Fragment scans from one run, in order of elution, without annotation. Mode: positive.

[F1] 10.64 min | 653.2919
moz=465.230; intensity=21.84
moz=466.228; intensity=6.93
moz=479.246; intensity=4.71
moz=480.250; intensity=12.85
moz=481.255; intensity=5.75
moz=503.242; intensity=9.44
moz=504.250; intensity=3.68
moz=521.254; intensity=6.05
moz=547.237; intensity=4.65
moz=565.245; intensity=92.97
moz=566.249; intensity=37.89
moz=567.249; intensity=8.18
moz=580.269; intensity=3.75
moz=621.270; intensity=3.37
moz=636.333; intensity=3.33
moz=653.297; intensity=100.00

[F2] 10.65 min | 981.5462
moz=174.126; intensity=7.92
moz=183.112; intensity=6.11
moz=312.203; intensity=8.61
moz=333.242; intensity=8.75
moz=496.348; intensity=7.92
moz=535.265; intensity=6.95
moz=545.353; intensity=5.69
moz=550.250; intensity=7.92
moz=551.260; intensity=5.97
moz=620.280; intensity=9.17
moz=679.329; intensity=9.17
moz=680.329; intensity=10.00
moz=705.353; intensity=6.95
moz=706.374; intensity=5.28
moz=902.623; intensity=8.20
moz=977.559; intensity=9.03
moz=978.565; intensity=8.20
moz=978.759; intensity=8.06
moz=981.553; intensity=100.00

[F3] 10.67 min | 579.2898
moz=243.120; intensity=4.30
moz=312.290; intensity=4.35
moz=433.229; intensity=3.94
moz=435.216; intensity=5.55
moz=447.215; intensity=11.40
moz=449.231; intensity=16.69
moz=450.239; intensity=5.86
moz=461.232; intensity=14.77
moz=462.241; intensity=4.82
moz=473.224; intensity=4.20
moz=475.252; intensity=4.71
moz=477.219; intensity=3.83
moz=487.238; intensity=4.66
moz=491.244; intensity=5.23
moz=532.250; intensity=5.86
moz=533.252; intensity=23.22
moz=534.253; intensity=10.78
moz=535.262; intensity=9.69
moz=548.243; intensity=5.60
moz=549.250; intensity=4.20
moz=550.265; intensity=4.30
moz=551.270; intensity=6.99
moz=562.484; intensity=6.37
moz=576.349; intensity=4.51
moz=577.280; intensity=40.99
moz=577.361; intensity=6.16
moz=577.445; intensity=4.20
moz=579.293; intensity=100.00

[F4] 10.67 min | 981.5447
moz=173.098; intensity=5.42
moz=301.179; intensity=5.51
moz=388.186; intensity=5.33
moz=412.285; intensity=8.36
moz=551.247; intensity=3.95
moz=666.892; intensity=5.51
moz=679.327; intensity=10.39
moz=680.339; intensity=9.83
moz=705.343; intensity=6.25
moz=706.352; intensity=3.49
moz=819.503; intensity=4.78
moz=821.583; intensity=3.77
moz=965.538; intensity=3.95
moz=978.578; intensity=4.32
moz=979.445; intensity=4.23
moz=979.519; intensity=5.70
moz=981.552; intensity=100.00

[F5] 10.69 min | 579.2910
moz=434.242; intensity=4.20
moz=435.216; intensity=3.49
moz=446.213; intensity=3.91
moz=447.216; intensity=8.75
moz=448.220; intensity=4.20
moz=449.232; intensity=15.21
moz=450.236; intensity=4.76
moz=460.225; intensity=9.81
moz=461.229; intensity=15.45
moz=462.237; intensity=9.49
moz=477.227; intensity=4.76
moz=487.247; intensity=4.90
moz=491.242; intensity=5.45
moz=492.247; intensity=4.44
moz=505.258; intensity=3.47
moz=521.221; intensity=3.95
moz=522.260; intensity=7.65
moz=523.262; intensity=3.64
moz=532.244; intensity=3.44
moz=533.254; intensity=38.55
moz=534.256; intensity=18.07
moz=535.259; intensity=7.31
moz=548.239; intensity=5.33
moz=549.245; intensity=4.37
moz=550.255; intensity=6.02
moz=551.294; intensity=3.59
moz=577.279; intensity=25.90
moz=579.296; intensity=100.00

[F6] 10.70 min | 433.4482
moz=195.121; intensity=10.14
moz=370.314; intensity=7.45
moz=371.314; intensity=5.91
moz=415.366; intensity=9.88
moz=419.373; intensity=17.33
moz=420.375; intensity=5.26
moz=431.437; intensity=9.37
moz=433.451; intensity=100.00

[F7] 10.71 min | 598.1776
moz=469.131; intensity=5.95
moz=475.218; intensity=3.43
moz=481.141; intensity=4.77
moz=482.136; intensity=4.57
moz=494.151; intensity=29.13
moz=495.155; intensity=12.43
moz=496.154; intensity=19.09
moz=497.160; intensity=7.73
moz=507.124; intensity=4.71
moz=508.135; intensity=3.39
moz=522.148; intensity=3.76
moz=524.141; intensity=4.13
moz=550.179; intensity=10.55
moz=550.256; intensity=4.30
moz=551.183; intensity=6.82
moz=552.180; intensity=9.71
moz=567.142; intensity=5.81
moz=568.188; intensity=8.60
moz=569.146; intensity=7.32
moz=569.185; intensity=3.63
moz=570.187; intensity=8.03
moz=571.189; intensity=3.73
moz=582.167; intensity=3.46
moz=595.177; intensity=24.77
moz=595.290; intensity=13.07
moz=596.183; intensity=100.00
moz=596.291; intensity=8.87
moz=598.181; intensity=40.21

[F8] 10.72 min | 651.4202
moz=284.149; intensity=36.17
moz=285.154; intensity=33.72
moz=304.154; intensity=22.48
moz=396.275; intensity=22.48
moz=434.243; intensity=26.59
moz=456.292; intensity=39.75
moz=476.233; intensity=22.48
moz=478.270; intensity=29.31
moz=491.204; intensity=32.62
moz=500.220; intensity=27.95
moz=501.218; intensity=24.12
moz=531.239; intensity=58.36
moz=549.249; intensity=53.18
moz=550.250; intensity=51.52
moz=551.252; intensity=30.14
moz=559.231; intensity=51.52
moz=560.236; intensity=33.98
moz=565.246; intensity=35.64
moz=566.239; intensity=29.04
moz=568.411; intensity=25.48
moz=590.402; intensity=34.52
moz=605.288; intensity=22.48
moz=648.256; intensity=72.08
moz=648.347; intensity=100.00
moz=649.261; intensity=80.03
moz=649.346; intensity=36.73
moz=649.458; intensity=24.12
moz=651.425; intensity=64.66

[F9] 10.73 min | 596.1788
moz=466.121; intensity=4.61
moz=467.127; intensity=4.24
moz=468.128; intensity=3.27
moz=480.105; intensity=3.27
moz=481.142; intensity=8.63
moz=482.139; intensity=4.65
moz=493.110; intensity=5.29
moz=494.153; intensity=51.51
moz=495.154; intensity=14.20
moz=496.154; intensity=25.83
moz=497.156; intensity=6.59
moz=498.159; intensity=4.55
moz=522.145; intensity=5.30
moz=523.150; intensity=4.45
moz=534.146; intensity=6.08
moz=550.179; intensity=17.48
moz=551.180; intensity=6.18
moz=552.179; intensity=7.26
moz=553.177; intensity=3.61
moz=554.157; intensity=3.22
moz=567.142; intensity=7.96
moz=568.187; intensity=21.46
moz=569.189; intensity=7.87
moz=570.187; intensity=8.92
moz=571.190; intensity=3.71
moz=581.162; intensity=4.18
moz=593.305; intensity=5.51
moz=596.183; intensity=100.00

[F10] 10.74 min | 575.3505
moz=141.096; intensity=15.81
moz=145.104; intensity=14.77
moz=158.107; intensity=15.28
moz=175.138; intensity=15.54
moz=243.201; intensity=16.83
moz=265.232; intensity=15.03
moz=403.207; intensity=16.58
moz=434.329; intensity=15.28
moz=447.217; intensity=21.77
moz=448.231; intensity=15.28
moz=460.223; intensity=35.74
moz=461.236; intensity=38.09
moz=462.249; intensity=20.98
moz=463.217; intensity=46.63
moz=475.223; intensity=23.32
moz=487.246; intensity=17.36
moz=491.246; intensity=19.69
moz=521.221; intensity=14.77
moz=522.255; intensity=41.46
moz=533.252; intensity=96.63
moz=534.263; intensity=62.16
moz=548.255; intensity=34.20
moz=550.259; intensity=27.71
moz=551.301; intensity=20.20
moz=561.272; intensity=26.42
moz=572.384; intensity=18.14
moz=573.415; intensity=42.24
moz=575.354; intensity=100.00

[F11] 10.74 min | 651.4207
moz=154.085; intensity=25.09
moz=155.115; intensity=19.41
moz=174.079; intensity=20.01
moz=238.146; intensity=20.90
moz=284.149; intensity=58.85
moz=285.152; intensity=34.93
moz=326.159; intensity=28.67
moz=344.170; intensity=38.21
moz=477.215; intensity=19.71
moz=491.215; intensity=46.89
moz=500.210; intensity=26.27
moz=501.217; intensity=27.17
moz=548.234; intensity=28.97
moz=549.249; intensity=25.09
moz=550.251; intensity=20.01
moz=551.255; intensity=35.53
moz=552.273; intensity=23.29
moz=560.236; intensity=22.69
moz=590.398; intensity=35.82
moz=591.402; intensity=22.09
moz=605.281; intensity=21.79
moz=620.348; intensity=21.50
moz=647.333; intensity=28.97
moz=648.342; intensity=100.00
moz=649.256; intensity=49.86
moz=649.350; intensity=34.33
moz=649.408; intensity=22.39
moz=651.428; intensity=85.67

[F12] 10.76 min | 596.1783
moz=466.123; intensity=5.21
moz=467.122; intensity=8.30
moz=481.140; intensity=4.95
moz=482.148; intensity=5.40
moz=493.103; intensity=5.65
moz=494.153; intensity=55.57
moz=495.153; intensity=20.75
moz=496.153; intensity=30.81
moz=497.156; intensity=6.54
moz=498.163; intensity=4.10
moz=507.123; intensity=4.07
moz=508.129; intensity=4.41
moz=510.140; intensity=4.05
moz=522.145; intensity=6.23
moz=524.145; intensity=5.06
moz=534.144; intensity=5.11
moz=539.148; intensity=4.46
moz=550.177; intensity=22.17
moz=551.183; intensity=10.94
moz=552.173; intensity=6.09
moz=553.172; intensity=9.47
moz=567.144; intensity=7.99
moz=568.190; intensity=21.06
moz=569.144; intensity=4.46
moz=569.186; intensity=9.93
moz=570.187; intensity=14.32
moz=581.164; intensity=7.10
moz=596.183; intensity=100.00

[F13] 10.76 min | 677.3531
moz=105.067; intensity=11.84
moz=133.102; intensity=5.39
moz=144.065; intensity=13.72
moz=295.147; intensity=6.33
moz=398.289; intensity=6.68
moz=414.296; intensity=7.39
moz=429.278; intensity=7.03
moz=461.233; intensity=12.43
moz=462.237; intensity=6.80
moz=473.237; intensity=10.90
moz=475.246; intensity=9.50
moz=476.251; intensity=7.50
moz=503.245; intensity=5.74
moz=517.262; intensity=18.29
moz=534.766; intensity=6.92
moz=602.337; intensity=7.97
moz=649.362; intensity=11.72
moz=650.362; intensity=8.80
moz=650.467; intensity=7.15
moz=655.516; intensity=7.97
moz=656.525; intensity=20.63
moz=657.529; intensity=10.08
moz=673.535; intensity=6.68
moz=674.526; intensity=6.68
moz=675.409; intensity=15.59
moz=675.464; intensity=13.37
moz=675.548; intensity=12.55
moz=677.357; intensity=100.00

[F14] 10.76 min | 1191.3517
moz=594.289; intensity=4.03
moz=595.174; intensity=8.90
moz=596.182; intensity=100.00
moz=597.187; intensity=32.91
moz=598.182; intensity=55.37
moz=599.186; intensity=8.14

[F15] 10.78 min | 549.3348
moz=107.082; intensity=5.63
moz=113.064; intensity=3.98
moz=116.014; intensity=4.32
moz=134.096; intensity=5.76
moz=147.078; intensity=4.12
moz=151.072; intensity=7.34
moz=161.059; intensity=8.44
moz=179.072; intensity=15.44
moz=185.081; intensity=15.92
moz=189.053; intensity=5.83
moz=205.085; intensity=5.15
moz=207.064; intensity=4.60
moz=225.073; intensity=8.23
moz=233.122; intensity=4.25
moz=251.127; intensity=4.12
moz=269.104; intensity=7.41
moz=275.203; intensity=5.63
moz=279.206; intensity=4.32
moz=346.176; intensity=4.46
moz=433.256; intensity=4.53
moz=437.210; intensity=5.49
moz=439.227; intensity=4.32
moz=465.320; intensity=4.94
moz=489.319; intensity=4.74
moz=506.780; intensity=4.05
moz=546.473; intensity=8.99
moz=547.280; intensity=4.74
moz=549.340; intensity=100.00

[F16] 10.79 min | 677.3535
moz=126.055; intensity=5.46
moz=332.225; intensity=7.75
moz=350.268; intensity=6.20
moz=351.275; intensity=5.46
moz=369.281; intensity=5.22
moz=447.213; intensity=6.68
moz=461.229; intensity=5.46
moz=462.242; intensity=9.21
moz=475.247; intensity=6.11
moz=476.251; intensity=9.86
moz=517.260; intensity=6.11
moz=518.256; intensity=6.03
moz=535.149; intensity=4.81
moz=621.437; intensity=5.87
moz=635.343; intensity=5.46
moz=649.360; intensity=11.74
moz=650.364; intensity=5.30
moz=655.528; intensity=12.15
moz=656.535; intensity=7.25
moz=659.342; intensity=5.95
moz=660.337; intensity=5.38
moz=664.430; intensity=5.70
moz=673.532; intensity=6.27
moz=674.528; intensity=6.03
moz=675.249; intensity=5.30
moz=675.467; intensity=6.36
moz=675.547; intensity=4.89
moz=677.359; intensity=100.00

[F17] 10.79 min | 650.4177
moz=103.054; intensity=7.60
moz=137.055; intensity=13.15
moz=183.064; intensity=20.10
moz=215.104; intensity=7.73
moz=265.149; intensity=8.12
moz=284.149; intensity=28.74
moz=346.172; intensity=8.64
moz=396.272; intensity=31.69
moz=397.266; intensity=10.83
moz=398.282; intensity=7.73
moz=435.302; intensity=11.08
moz=456.299; intensity=8.64
moz=478.297; intensity=11.85
moz=503.244; intensity=9.53
moz=531.234; intensity=12.24
moz=549.240; intensity=14.17
moz=550.250; intensity=9.92
moz=559.230; intensity=10.69
moz=560.242; intensity=9.15
moz=569.415; intensity=13.15
moz=590.400; intensity=16.63
moz=591.400; intensity=13.01
moz=605.273; intensity=8.12
moz=647.340; intensity=36.33
moz=647.420; intensity=11.60
moz=647.469; intensity=7.86
moz=648.362; intensity=8.64
moz=650.422; intensity=100.00

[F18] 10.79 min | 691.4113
moz=101.061; intensity=5.79
moz=127.055; intensity=5.69
moz=166.093; intensity=6.79
moz=184.134; intensity=6.19
moz=278.166; intensity=5.09
moz=280.127; intensity=6.19
moz=307.263; intensity=4.49
moz=349.174; intensity=3.99
moz=358.209; intensity=6.19
moz=368.198; intensity=4.39
moz=406.212; intensity=4.09
moz=446.190; intensity=6.69
moz=488.304; intensity=5.79
moz=511.861; intensity=6.38
moz=536.262; intensity=4.29
moz=549.231; intensity=4.09
moz=555.185; intensity=5.69
moz=573.478; intensity=5.69
moz=601.328; intensity=8.28
moz=617.396; intensity=6.69
moz=653.506; intensity=4.69
moz=688.475; intensity=5.79
moz=688.521; intensity=4.59
moz=688.579; intensity=7.18
moz=689.435; intensity=5.69
moz=689.458; intensity=9.08
moz=689.511; intensity=8.98
moz=691.418; intensity=100.00

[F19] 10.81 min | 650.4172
moz=101.058; intensity=7.27
moz=115.076; intensity=6.83
moz=172.114; intensity=6.61
moz=183.113; intensity=11.23
moz=254.165; intensity=6.50
moz=284.148; intensity=21.58
moz=357.148; intensity=6.61
moz=364.185; intensity=6.39
moz=396.275; intensity=40.75
moz=419.261; intensity=8.92
moz=434.288; intensity=7.27
moz=456.292; intensity=7.16
moz=478.271; intensity=9.47
moz=509.406; intensity=6.61
moz=515.234; intensity=8.81
moz=531.238; intensity=8.48
moz=532.234; intensity=7.27
moz=535.264; intensity=6.50
moz=560.238; intensity=6.50
moz=565.251; intensity=11.79
moz=590.396; intensity=16.96
moz=606.299; intensity=12.45
moz=640.916; intensity=6.72
moz=647.338; intensity=9.80
moz=647.422; intensity=6.50
moz=648.342; intensity=7.49
moz=648.511; intensity=12.12
moz=650.421; intensity=100.00

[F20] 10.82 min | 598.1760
moz=223.144; intensity=9.62
moz=227.155; intensity=13.71
moz=250.142; intensity=15.16
moz=276.236; intensity=13.84
moz=308.254; intensity=11.37
moz=473.991; intensity=9.62
moz=494.154; intensity=16.47
moz=495.110; intensity=13.71
moz=496.161; intensity=12.54
moz=497.151; intensity=13.84
moz=509.250; intensity=16.91
moz=510.250; intensity=16.32
moz=523.239; intensity=10.06
moz=537.243; intensity=14.43
moz=538.249; intensity=20.41
moz=545.256; intensity=14.72
moz=552.176; intensity=12.39
moz=567.149; intensity=9.62
moz=569.204; intensity=16.91
moz=570.153; intensity=10.50
moz=570.189; intensity=11.95
moz=570.270; intensity=10.64
moz=595.275; intensity=100.00
moz=595.500; intensity=11.22
moz=595.779; intensity=61.52
moz=596.181; intensity=33.08
moz=596.278; intensity=54.83
moz=598.183; intensity=24.05

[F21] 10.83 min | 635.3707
moz=187.076; intensity=7.74
moz=189.091; intensity=8.58
moz=205.086; intensity=14.81
moz=209.080; intensity=7.91
moz=211.095; intensity=6.45
moz=215.067; intensity=12.45
moz=223.097; intensity=15.48
moz=233.081; intensity=21.81
moz=234.083; intensity=6.73
moz=251.091; intensity=66.85
moz=252.092; intensity=13.51
moz=269.101; intensity=31.91
moz=325.160; intensity=8.64
moz=463.225; intensity=10.32
moz=515.338; intensity=9.03
moz=519.301; intensity=7.97
moz=533.219; intensity=8.64
moz=550.255; intensity=7.74
moz=551.266; intensity=68.65
moz=552.267; intensity=26.76
moz=553.273; intensity=10.38
moz=575.354; intensity=18.85
moz=593.272; intensity=9.42
moz=632.416; intensity=18.96
moz=632.491; intensity=7.12
moz=633.424; intensity=11.05
moz=633.487; intensity=7.12
moz=635.375; intensity=100.00

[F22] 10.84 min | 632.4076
moz=181.087; intensity=16.15
moz=185.093; intensity=15.62
moz=187.077; intensity=53.12
moz=189.093; intensity=15.10
moz=205.085; intensity=26.05
moz=209.080; intensity=28.64
moz=223.094; intensity=16.15
moz=233.081; intensity=38.55
moz=251.092; intensity=100.00
moz=269.102; intensity=49.66
moz=279.157; intensity=18.05
moz=325.164; intensity=19.62
moz=326.166; intensity=20.31
moz=381.229; intensity=18.41
moz=403.210; intensity=14.76
moz=404.210; intensity=14.76
moz=413.269; intensity=15.97
moz=441.249; intensity=18.05
moz=459.276; intensity=18.05
moz=516.344; intensity=22.74
moz=519.297; intensity=22.74
moz=520.276; intensity=17.53
moz=551.264; intensity=30.20
moz=575.350; intensity=17.53
moz=613.174; intensity=17.53
moz=629.425; intensity=34.89
moz=629.497; intensity=18.23
moz=632.410; intensity=83.15

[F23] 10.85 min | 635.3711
moz=161.093; intensity=8.16
moz=187.075; intensity=16.82
moz=189.089; intensity=8.78
moz=205.087; intensity=13.31
moz=206.095; intensity=5.98
moz=209.079; intensity=10.28
moz=210.079; intensity=6.26
moz=215.068; intensity=7.82
moz=233.079; intensity=16.32
moz=251.092; intensity=62.45
moz=252.093; intensity=9.06
moz=269.101; intensity=32.81
moz=270.106; intensity=6.54
moz=271.110; intensity=6.48
moz=289.145; intensity=6.60
moz=403.218; intensity=8.27
moz=463.229; intensity=6.99
moz=464.230; intensity=6.04
moz=515.333; intensity=14.37
moz=533.217; intensity=18.95
moz=551.266; intensity=17.88
moz=572.394; intensity=6.82
moz=575.223; intensity=6.54
moz=575.358; intensity=10.12
moz=632.412; intensity=13.24
moz=632.481; intensity=8.94
moz=633.417; intensity=12.13
moz=635.377; intensity=100.00

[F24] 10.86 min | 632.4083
moz=161.100; intensity=20.72
moz=181.081; intensity=23.28
moz=187.075; intensity=44.24
moz=205.088; intensity=58.06
moz=209.076; intensity=24.29
moz=215.070; intensity=21.48
moz=223.093; intensity=34.01
moz=233.081; intensity=58.54
moz=251.090; intensity=91.80
moz=269.103; intensity=74.17
moz=270.108; intensity=32.74
moz=325.158; intensity=22.25
moz=381.226; intensity=26.86
moz=460.263; intensity=24.80
moz=463.227; intensity=24.80
moz=515.337; intensity=53.96
moz=516.343; intensity=26.34
moz=519.297; intensity=24.80
moz=551.267; intensity=28.91
moz=572.394; intensity=25.07
moz=573.395; intensity=21.23
moz=575.235; intensity=27.88
moz=575.359; intensity=32.23
moz=629.409; intensity=44.24
moz=629.528; intensity=21.23
moz=630.401; intensity=27.88
moz=630.495; intensity=27.61
moz=632.416; intensity=100.00

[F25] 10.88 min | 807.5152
moz=162.114; intensity=8.91
moz=230.908; intensity=9.04
moz=306.167; intensity=9.18
moz=313.272; intensity=11.92
moz=318.137; intensity=6.30
moz=325.088; intensity=6.30
moz=332.179; intensity=7.53
moz=333.191; intensity=9.73
moz=344.113; intensity=7.95
moz=349.237; intensity=6.30
moz=360.178; intensity=6.44
moz=378.190; intensity=6.30
moz=379.193; intensity=6.44
moz=394.327; intensity=7.81
moz=497.305; intensity=36.45
moz=498.313; intensity=10.27
moz=501.760; intensity=8.50
moz=550.261; intensity=7.81
moz=551.278; intensity=7.81
moz=586.815; intensity=7.12
moz=668.923; intensity=8.08
moz=788.481; intensity=10.69
moz=794.604; intensity=6.99
moz=803.499; intensity=6.71
moz=804.488; intensity=36.16
moz=804.638; intensity=13.98
moz=805.496; intensity=37.67
moz=807.518; intensity=100.00

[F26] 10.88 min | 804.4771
moz=120.089; intensity=16.71
moz=163.073; intensity=15.32
moz=184.076; intensity=18.38
moz=185.025; intensity=18.66
moz=203.140; intensity=13.65
moz=217.083; intensity=16.43
moz=314.290; intensity=13.09
moz=324.165; intensity=17.82
moz=333.202; intensity=28.98
moz=343.170; intensity=13.37
moz=356.261; intensity=16.99
moz=359.135; intensity=16.71
moz=462.072; intensity=17.27
moz=497.304; intensity=30.08
moz=498.313; intensity=20.62
moz=505.384; intensity=19.49
moz=506.388; intensity=17.55
moz=564.169; intensity=13.65
moz=586.282; intensity=28.98
moz=744.456; intensity=45.12
moz=745.461; intensity=14.76
moz=753.548; intensity=18.38
moz=772.455; intensity=16.43
moz=801.534; intensity=16.71
moz=802.380; intensity=21.73
moz=802.457; intensity=18.38
moz=802.503; intensity=14.21
moz=804.487; intensity=100.00

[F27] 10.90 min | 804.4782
moz=147.064; intensity=25.15
moz=157.106; intensity=19.23
moz=159.119; intensity=15.69
moz=221.133; intensity=18.35
moz=239.231; intensity=24.85
moz=299.173; intensity=15.38
moz=313.273; intensity=44.68
moz=314.176; intensity=13.90
moz=318.894; intensity=19.23
moz=333.201; intensity=15.69
moz=360.181; intensity=19.23
moz=438.250; intensity=20.41
moz=463.285; intensity=24.26
moz=481.223; intensity=26.93
moz=497.308; intensity=67.43
moz=505.387; intensity=18.64
moz=507.384; intensity=19.23
moz=516.225; intensity=15.09
moz=524.268; intensity=17.16
moz=551.275; intensity=34.91
moz=551.343; intensity=17.16
moz=552.280; intensity=26.03
moz=605.467; intensity=14.50
moz=744.468; intensity=31.67
moz=801.460; intensity=20.12
moz=801.616; intensity=19.53
moz=802.476; intensity=24.85
moz=804.487; intensity=100.00

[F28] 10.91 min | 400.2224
moz=86.108; intensity=6.83
moz=161.132; intensity=6.95
moz=187.056; intensity=6.60
moz=189.055; intensity=4.95
moz=201.065; intensity=5.89
moz=231.099; intensity=6.36
moz=255.076; intensity=7.07
moz=257.135; intensity=6.24
moz=285.133; intensity=4.59
moz=291.266; intensity=5.89
moz=299.178; intensity=37.70
moz=300.181; intensity=14.01
moz=301.178; intensity=25.44
moz=302.181; intensity=8.01
moz=305.252; intensity=7.07
moz=320.218; intensity=4.71
moz=327.175; intensity=22.62
moz=328.186; intensity=12.37
moz=329.168; intensity=9.54
moz=330.179; intensity=4.95
moz=345.176; intensity=9.42
moz=347.182; intensity=10.72
moz=355.211; intensity=6.83
moz=364.245; intensity=7.65
moz=373.217; intensity=100.00
moz=374.218; intensity=40.62
moz=375.215; intensity=53.03
moz=400.228; intensity=54.88

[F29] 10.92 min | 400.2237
moz=187.051; intensity=4.52
moz=202.073; intensity=3.73
moz=215.082; intensity=5.72
moz=220.062; intensity=3.91
moz=243.117; intensity=5.54
moz=257.133; intensity=4.52
moz=271.144; intensity=5.24
moz=299.177; intensity=43.46
moz=300.178; intensity=12.22
moz=301.180; intensity=11.86
moz=302.174; intensity=3.73
moz=303.139; intensity=5.00
moz=327.174; intensity=23.24
moz=329.175; intensity=11.44
moz=330.176; intensity=4.15
moz=335.051; intensity=3.55
moz=345.183; intensity=4.70
moz=347.185; intensity=6.86
moz=373.215; intensity=100.00
moz=374.219; intensity=23.84
moz=375.212; intensity=38.53
moz=376.216; intensity=8.67
moz=381.317; intensity=3.13
moz=400.226; intensity=68.70

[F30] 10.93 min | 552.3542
moz=121.062; intensity=8.27
moz=128.068; intensity=8.95
moz=133.065; intensity=7.39
moz=139.074; intensity=35.12
moz=161.059; intensity=9.82
moz=162.065; intensity=8.95
moz=167.070; intensity=42.33
moz=185.081; intensity=27.53
moz=211.099; intensity=8.37
moz=225.075; intensity=18.87
moz=239.060; intensity=7.39
moz=251.088; intensity=8.46
moz=267.079; intensity=8.07
moz=379.212; intensity=19.94
moz=437.216; intensity=10.60
moz=439.233; intensity=8.27
moz=461.220; intensity=12.94
moz=462.230; intensity=8.37
moz=476.248; intensity=11.58
moz=489.314; intensity=17.03
moz=491.341; intensity=10.80
moz=496.392; intensity=8.75
moz=549.273; intensity=14.59
moz=549.340; intensity=100.00
moz=550.247; intensity=11.77
moz=550.279; intensity=11.29
moz=550.345; intensity=67.31
moz=552.362; intensity=68.48

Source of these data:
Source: Cyanobacteria
Instrument: maXis
Preparation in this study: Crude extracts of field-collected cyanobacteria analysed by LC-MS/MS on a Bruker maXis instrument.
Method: maXis LC-MS/MS
Material: field-collected marine cyanobacteria crude extract
Study: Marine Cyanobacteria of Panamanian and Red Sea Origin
